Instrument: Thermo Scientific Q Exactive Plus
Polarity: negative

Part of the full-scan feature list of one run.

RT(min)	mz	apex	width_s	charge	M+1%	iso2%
2.36	245.1144	4.8e5	7	1	11	2
2.38	177.0229	1.8e5	9	1	7	-
2.40	213.1246	1.7e5	33	-	-	-
2.40	360.1414	1.7e5	8	1	16	-
2.40	157.0619	1.4e5	8	1	7	-
2.45	309.1094	9.1e4	8	1	16	-
2.48	222.0409	5.3e5	8	1	11	-
2.49	277.0866	2.7e5	8	1	13	6
2.49	147.0664	2.5e5	7	1	7	-
2.49	144.0667	2.1e5	9	-	-	-
2.52	117.0557	4.6e5	17	-	-	-
2.52	156.0667	2.8e5	18	1	10	-
2.55	230.9970	2.9e5	46	1	10	-
2.56	112.9856	5.0e5	36	-	-	-
2.56	114.0560	1.0e5	20	-	-	-
2.59	88.9881	7.3e5	55	-	-	-
2.59	302.1358	1.2e5	13	1	13	-
2.59	232.1303	9.7e4	8	-	-	-
2.61	122.0247	4.4e5	8	1	6	-
2.61	166.0146	1.4e5	7	-	-	-
2.61	116.9285	4.8e5	99	-	-	-
2.61	274.0934	1.3e5	9	1	12	-
2.62	241.0831	8.5e5	10	1	11	2
2.62	277.0598	1.3e5	8	1	14	38
2.62	337.0890	9.0e4	8	-	-	-
2.63	406.1620	2.2e5	7	1	21	-
2.63	164.0648	9.6e4	11	-	-	-
2.64	173.0820	6.8e5	9	1	10	-
2.64	161.0457	6.9e5	6	1	7	-
2.65	175.0612	3.0e5	9	1	9	-
2.68	593.1466	1.6e5	8	1	36	-
2.70	112.9856	5.6e5	6	1	3	-
2.70	429.0753	3.6e5	10	1	20	22
2.70	146.9660	2.9e5	10	-	-	-
2.70	474.0731	2.0e5	12	-	-	-
2.70	308.9943	2.0e5	22	-	-	-
2.70	254.0672	1.3e5	11	1	15	-
2.70	712.2198	1.2e5	5	1	43	-
2.70	437.0833	1.2e5	9	1	27	-
2.70	351.0051	1.1e5	9	1	19	-
2.70	354.9997	9.8e4	21	1	18	-
2.70	218.0129	9.2e4	6	-	-	-
2.70	230.1034	9.0e4	8	-	-	-
2.70	548.1488	8.4e4	8	-	-	-
2.71	147.0452	4.9e5	8	1	9	-
2.71	232.0592	4.2e5	12	1	11	-
2.71	231.9317	3.1e5	22	-	-	-
2.71	281.0991	2.1e5	8	1	10	-
2.71	428.0673	1.2e5	12	-	-	-
2.71	187.0613	9.9e4	23	-	-	-
2.71	210.0773	9.6e4	9	-	-	-
2.71	216.0878	9.5e4	19	-	-	-
2.71	165.0691	8.3e4	9	-	-	-
2.71	310.0022	3.1e5	22	1	12	-
2.71	318.0099	2.0e5	18	-	-	-
2.72	321.0728	1.9e5	8	-	-	-
2.72	265.0831	9.7e4	8	1	19	-
2.75	217.1194	1.8e5	9	1	11	-
2.77	145.0507	2.1e5	18	1	7	-
2.83	236.0565	9.5e4	13	-	-	-
2.83	267.0736	9.9e4	13	-	-	-
2.87	387.1410	9.4e4	30	-	-	-
2.88	253.1308	3.8e5	9	1	13	-
2.88	119.0502	1.9e5	8	1	9	-
2.88	222.0774	1.1e5	8	1	10	-
2.91	99.0088	2.0e5	22	1	6	-
2.92	147.0122	3.4e5	22	1	6	-
2.95	244.1304	1.2e5	9	1	11	-
2.96	258.1461	1.1e5	8	1	15	-
2.99	202.0723	1.4e5	13	1	7	-
3.01	201.1246	2.2e5	8	1	9	-
3.02	152.0353	2.5e5	8	1	8	-
3.02	303.1020	1.0e5	9	1	16	-
3.05	158.0823	4.6e5	12	1	7	-
3.05	346.1620	9.4e4	10	1	17	-
3.06	161.0820	1.9e5	12	1	7	-
3.08	156.0667	1.2e5	9	1	8	-
3.09	302.1359	9.5e4	11	-	-	-
3.10	87.0452	2.1e5	7	1	5	-
3.10	218.0460	9.4e4	16	-	-	-
3.11	88.9881	6.8e5	3	-	-	-
3.16	309.1093	1.3e5	10	-	-	-
3.16	215.0385	8.4e4	8	-	-	-
3.18	226.0358	1.5e5	9	-	-	-
3.18	183.0300	8.4e4	13	-	-	-
3.19	225.0882	5.9e5	10	1	11	-
3.19	231.1351	2.1e5	8	1	12	-
3.20	88.9881	6.8e5	33	-	-	-
3.21	497.1448	8.6e4	10	1	20	-
3.22	217.1195	8.8e4	9	-	-	-
3.25	213.0883	1.4e5	10	1	10	-
3.25	316.1514	1.4e5	13	-	-	-
3.26	311.0886	1.3e5	12	-	-	-
3.27	112.9856	4.5e5	17	-	-	-
3.28	198.0774	1.1e5	11	1	10	-
3.30	198.9365	4.4e5	172	-	-	-
3.33	179.0351	3.0e5	23	-	-	-
3.35	227.1039	1.5e5	8	1	11	-
3.36	112.9856	4.7e5	5	-	-	-
3.39	197.0456	1.5e5	7	1	10	-
